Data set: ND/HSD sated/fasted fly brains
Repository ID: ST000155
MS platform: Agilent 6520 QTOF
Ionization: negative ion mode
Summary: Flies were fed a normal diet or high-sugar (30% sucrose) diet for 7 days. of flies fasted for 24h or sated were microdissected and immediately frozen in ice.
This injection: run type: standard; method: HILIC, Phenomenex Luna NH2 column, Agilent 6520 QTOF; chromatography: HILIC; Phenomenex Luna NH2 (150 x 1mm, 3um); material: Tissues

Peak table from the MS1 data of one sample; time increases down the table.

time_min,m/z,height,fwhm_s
22.38,556.862,8.6e2,10
22.38,235.918,7.1e2,32
22.40,533.816,7.7e2,7
22.40,271.881,6.5e2,27
22.42,165.135,6.1e2,57
22.43,520.850,1.0e3,11
22.43,339.894,7.4e2,16
22.45,192.903,1.7e3,40
22.45,379.907,7.7e2,24
22.45,174.057,6.4e2,16
22.47,552.817,1.4e3,7
22.47,477.842,8.5e2,6
22.47,98.952,7.5e2,77
22.48,380.905,1.9e3,17
22.48,214.915,1.7e3,29
22.48,374.855,1.0e3,21
22.48,450.945,6.1e2,10
22.50,288.909,1.1e3,10
22.50,612.786,8.6e2,13
22.50,313.904,6.4e2,11
22.50,117.018,6.1e2,13
22.52,655.793,9.6e2,35
22.52,196.904,9.0e2,9
22.52,339.899,8.0e2,17
22.52,639.785,7.8e2,18
22.52,175.955,6.5e2,19
22.53,343.998,1.3e3,4
22.53,413.874,1.1e3,31
22.53,212.911,9.9e2,9
22.53,399.866,8.8e2,18
22.53,364.891,8.6e2,23
22.53,192.022,7.3e2,24
22.53,208.069,7.2e2,10
22.55,141.016,7.5e2,13
22.55,371.974,7.4e2,25
22.55,94.982,7.1e2,28
22.55,390.863,6.6e2,7
22.55,559.814,6.3e2,16
22.57,311.903,1.7e3,27
22.57,176.934,1.2e3,11
22.57,314.902,1.1e3,11
22.57,956.975,9.9e2,123
22.57,134.973,7.1e2,30
22.57,780.019,6.4e2,18
22.58,415.875,1.4e3,22
22.58,477.840,1.0e3,15
22.58,384.967,7.3e2,26
22.58,807.991,6.8e2,14
22.60,416.870,1.2e3,11
22.60,330.903,1.2e3,13
22.60,262.964,1.0e3,32
22.60,390.870,8.2e2,13
22.60,553.818,7.4e2,15
22.62,533.808,1.4e3,15
22.62,252.926,1.0e3,11
22.62,259.019,6.4e2,13
22.65,441.873,1.4e3,21
22.65,134.045,8.7e2,7
22.67,137.937,1.6e3,53
22.67,558.064,1.1e3,57
22.67,701.797,6.2e2,16
22.68,580.815,1.7e3,33
22.68,114.927,8.9e2,31
22.68,623.824,6.8e2,43
22.70,272.953,7.5e2,12
22.70,229.013,7.1e2,10
22.70,699.796,6.6e2,22
22.72,340.939,1.8e3,28
22.72,1034.990,8.7e2,23
22.72,762.766,7.0e2,47
22.72,522.882,6.7e2,19
22.72,143.108,6.5e2,23
22.72,168.966,6.4e2,7
22.73,138.936,1.3e3,81
22.73,661.954,1.1e3,16
22.73,738.932,8.5e2,17
22.73,292.087,8.1e2,16
22.73,347.058,7.9e2,13
22.73,409.012,6.5e2,8
22.73,643.939,6.4e2,12
22.75,619.936,8.7e2,14
22.75,236.912,7.8e2,27
22.75,312.983,7.3e2,16
22.75,314.896,7.1e2,11
22.77,465.977,1.7e3,16
22.77,622.823,1.4e3,30
22.77,252.922,1.3e3,7
22.77,285.096,8.2e2,15
22.77,565.957,8.0e2,12
22.77,288.954,7.3e2,20
22.78,606.978,1.3e3,13
22.78,444.991,9.6e2,13
22.78,379.910,8.8e2,22
22.78,588.967,7.7e2,12
22.78,745.912,7.3e2,11
22.78,406.021,6.8e2,12
22.78,841.906,6.5e2,12
22.80,380.906,1.7e3,27
22.80,637.940,1.7e3,16
22.80,441.872,1.6e3,18
22.80,621.967,1.6e3,17
22.80,684.951,1.3e3,14
22.80,641.939,1.3e3,17
22.80,667.936,1.0e3,13
22.80,511.983,9.9e2,13
22.80,253.020,9.1e2,59
22.80,719.920,8.8e2,6
22.80,683.792,8.5e2,16
22.82,541.956,1.8e3,14
22.82,763.927,1.5e3,11
22.82,134.047,1.4e3,14
22.82,328.044,1.1e3,15
22.82,285.048,1.0e3,43
22.82,564.964,9.8e2,17
22.82,444.913,9.6e2,22
22.82,290.965,9.1e2,12
22.82,469.985,8.7e2,17
22.82,719.911,7.4e2,20
22.82,431.837,7.0e2,32
22.82,141.015,6.6e2,10
22.82,875.028,6.3e2,9
22.82,815.911,6.2e2,12
22.83,541.951,1.7e3,17
22.83,59.015,8.1e2,14
22.83,345.009,6.6e2,8
22.85,603.956,1.3e3,16
22.85,544.847,7.7e2,29
22.87,366.937,1.4e3,51
22.88,400.898,8.7e2,8
22.88,198.954,7.8e2,25
22.88,581.814,7.3e2,44
22.88,604.814,7.0e2,14
22.88,684.787,6.6e2,56
22.88,612.781,6.3e2,15
22.90,560.808,1.2e3,55
22.90,432.831,1.1e3,91
22.90,196.910,1.0e3,5
22.90,272.881,1.0e3,48
22.92,330.908,1.2e3,11
22.92,314.903,1.1e3,11
22.92,252.925,1.1e3,21
22.92,378.992,8.4e2,20
22.92,208.071,6.8e2,27
22.92,554.814,6.7e2,19
22.92,193.054,6.2e2,36
22.93,416.871,1.3e3,38
22.93,657.795,1.2e3,28
22.93,319.887,6.9e2,37
22.93,576.823,6.5e2,9
22.93,716.763,6.2e2,29
22.95,260.919,1.3e3,81
22.95,553.819,9.0e2,9
22.95,761.766,8.5e2,39
22.95,332.894,6.2e2,26
22.97,186.978,1.4e3,10
22.97,176.930,1.0e3,16
22.98,390.863,7.4e2,11
22.98,276.931,6.8e2,10
22.98,330.848,6.4e2,6
23.00,983.996,7.7e2,53
23.02,198.955,8.5e2,6
23.02,640.786,7.5e2,40
23.02,337.066,6.1e2,9
23.03,288.911,1.2e3,16
23.03,229.012,1.0e3,63
23.03,358.886,9.4e2,16
23.03,312.985,8.3e2,8
23.05,311.903,1.8e3,18
23.05,343.995,1.7e3,45
23.05,339.895,9.6e2,7
23.05,502.837,8.6e2,38
23.07,186.975,1.5e3,71
23.07,681.801,1.0e3,15
23.07,701.807,7.8e2,27
23.08,596.835,1.6e3,5
23.08,244.952,1.0e3,18
23.08,353.856,1.0e3,28
23.10,490.801,1.1e3,45
23.10,562.881,1.0e3,16
23.10,241.013,8.8e2,15
23.10,313.902,8.3e2,16
23.10,295.888,7.9e2,36
23.10,624.828,6.6e2,28
23.10,114.928,6.4e2,8
23.12,413.825,1.4e3,8
23.12,246.966,1.3e3,17
23.12,413.875,1.1e3,9
23.12,285.955,7.8e2,15
23.12,554.907,6.6e2,11
23.12,390.861,6.5e2,7
23.13,622.834,1.3e3,15
23.13,379.908,1.3e3,56
23.13,460.926,1.1e3,13
23.13,374.853,1.1e3,27
23.13,356.997,7.3e2,11
23.15,520.934,1.5e3,15
23.15,580.901,1.4e3,14
23.15,354.856,1.3e3,105
23.15,404.977,1.2e3,11
23.15,259.021,1.2e3,29
